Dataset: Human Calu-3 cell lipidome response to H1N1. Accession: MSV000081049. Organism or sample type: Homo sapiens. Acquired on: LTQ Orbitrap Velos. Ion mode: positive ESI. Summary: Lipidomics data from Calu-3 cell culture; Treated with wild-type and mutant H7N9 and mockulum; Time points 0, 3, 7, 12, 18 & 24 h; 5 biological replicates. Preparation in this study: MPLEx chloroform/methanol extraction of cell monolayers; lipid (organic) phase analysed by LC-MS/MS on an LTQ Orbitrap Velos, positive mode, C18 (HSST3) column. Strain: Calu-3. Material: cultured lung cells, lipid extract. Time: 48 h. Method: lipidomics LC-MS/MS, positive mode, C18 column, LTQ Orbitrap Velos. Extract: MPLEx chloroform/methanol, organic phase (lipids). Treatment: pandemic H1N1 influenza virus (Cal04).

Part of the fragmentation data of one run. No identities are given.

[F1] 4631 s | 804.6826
184.048	999
185.220	53
591.536	203
605.434	28
663.616	44
745.657	32
759.467	36
772.702	32
786.771	205
787.756	106

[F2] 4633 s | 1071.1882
518.596	290
664.916	466
672.463	270
878.917	277
1006.652	354
1009.377	279
1025.338	424
1035.265	607
1052.907	999
1053.688	338

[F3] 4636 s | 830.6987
183.996	999
184.959	20
647.853	11
772.863	20
812.628	41
813.252	34
815.104	11
822.094	23

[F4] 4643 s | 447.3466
85.043	95
99.085	77
141.062	651
149.140	32
289.104	999
307.095	323
387.270	26
429.293	56
430.331	19
447.345	82

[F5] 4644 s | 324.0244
230.020	26
263.183	61
264.008	999
264.998	415
266.238	51
278.176	37
295.320	34
305.334	133
306.208	240
307.299	105

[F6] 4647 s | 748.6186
184.005	999
185.054	66
364.359	78
563.633	54
607.641	59
688.552	71
690.776	59
730.662	167
731.603	109
739.708	61

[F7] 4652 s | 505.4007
411.407	153
417.330	110
429.299	163
445.259	447
446.192	157
447.329	462
463.336	110
487.414	999
488.326	443
497.411	115

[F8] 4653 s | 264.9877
205.973	14
207.003	11
207.975	18
221.993	87
222.976	999
223.978	546
224.979	240
241.987	31
247.972	45
264.987	747

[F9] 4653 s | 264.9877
191.198	73
205.224	142
206.017	91
207.120	93
219.224	143
222.107	69
237.064	63
246.177	149
247.271	999
248.127	103

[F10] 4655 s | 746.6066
184.018	999
459.154	19
547.325	186
558.406	18
605.700	209
685.905	27
686.560	47
727.808	58
728.732	161
729.662	146

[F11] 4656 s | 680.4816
575.960	83
586.219	129
620.297	93
622.472	111
624.464	419
636.531	95
644.511	229
649.838	141
662.398	999
663.483	926

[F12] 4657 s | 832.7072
184.078	999
184.947	207
186.088	126
355.092	211
429.128	106
502.888	95
644.153	66
687.995	70
814.477	279
815.547	182

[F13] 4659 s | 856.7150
183.933	999
184.816	17
592.515	32
600.551	15
673.678	29
796.589	17
797.615	15
838.117	18
838.864	36
839.640	24

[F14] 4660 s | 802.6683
183.975	999
185.061	22
220.052	19
525.329	22
619.814	23
759.628	25
767.577	26
784.044	24
784.687	49
785.605	25

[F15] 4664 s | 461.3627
141.189	164
155.149	195
289.121	524
303.297	221
401.217	354
403.268	591
417.285	131
419.284	166
443.260	999
444.251	394

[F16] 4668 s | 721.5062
184.020	999
483.252	72
595.396	81
661.126	137
662.820	72
677.194	107
702.904	229
703.581	370
704.635	211
712.616	128

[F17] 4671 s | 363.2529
99.091	287
149.024	241
195.148	100
247.090	999
265.104	225
302.930	640
305.122	342
307.238	97
345.225	691
346.312	139

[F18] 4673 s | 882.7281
184.044	999
185.125	90
538.328	82
599.554	241
600.513	166
627.591	84
822.625	114
823.727	116
864.731	310
865.560	153

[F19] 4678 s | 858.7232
183.986	999
185.073	178
185.950	53
794.853	43
798.789	53
801.530	43
823.021	52
840.172	52
840.914	195
841.655	341

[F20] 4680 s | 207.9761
97.112	251
145.154	140
151.188	999
152.147	167
165.057	507
166.091	655
173.130	472
178.146	538
189.219	191
193.237	481

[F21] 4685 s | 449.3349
141.021	150
290.225	147
291.265	429
375.359	139
389.120	698
391.116	550
405.418	220
413.225	141
431.350	999
432.153	298

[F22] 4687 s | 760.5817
183.986	999
281.000	113
504.275	97
505.178	147
547.317	172
619.706	128
700.218	78
702.203	69
742.550	210
743.497	243

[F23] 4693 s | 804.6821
184.019	999
184.988	71
566.666	33
591.444	79
708.825	39
715.671	33
717.309	33
786.652	214
787.550	47
798.445	34

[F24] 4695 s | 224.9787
149.171	253
151.185	252
164.099	338
178.846	415
180.111	281
183.109	365
183.954	198
196.121	265
207.241	999
208.175	173

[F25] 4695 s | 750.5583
125.000	36
184.073	999
185.077	139
186.077	54
314.902	58
315.902	49
316.903	117
398.993	63
399.996	85
400.996	229

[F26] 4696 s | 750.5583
184.002	748
185.107	229
364.235	288
390.351	331
690.597	225
691.829	999
707.598	192
731.987	297
732.657	990
733.656	236

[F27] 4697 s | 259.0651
149.102	205
159.133	245
185.138	268
189.098	139
199.150	551
203.099	111
217.126	512
231.204	138
241.139	999
242.105	482

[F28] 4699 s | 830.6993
183.986	999
184.970	21
745.118	17
770.771	21
787.627	15
811.236	14
812.206	42
813.102	22
814.055	13
821.847	20

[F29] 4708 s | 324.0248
180.070	24
238.765	31
261.303	34
263.923	999
264.955	534
266.248	30
282.105	33
305.259	145
306.185	110
307.082	41

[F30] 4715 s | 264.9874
207.003	18
207.977	11
221.992	75
222.976	999
223.978	627
224.979	263
241.987	18
247.972	38
264.987	759
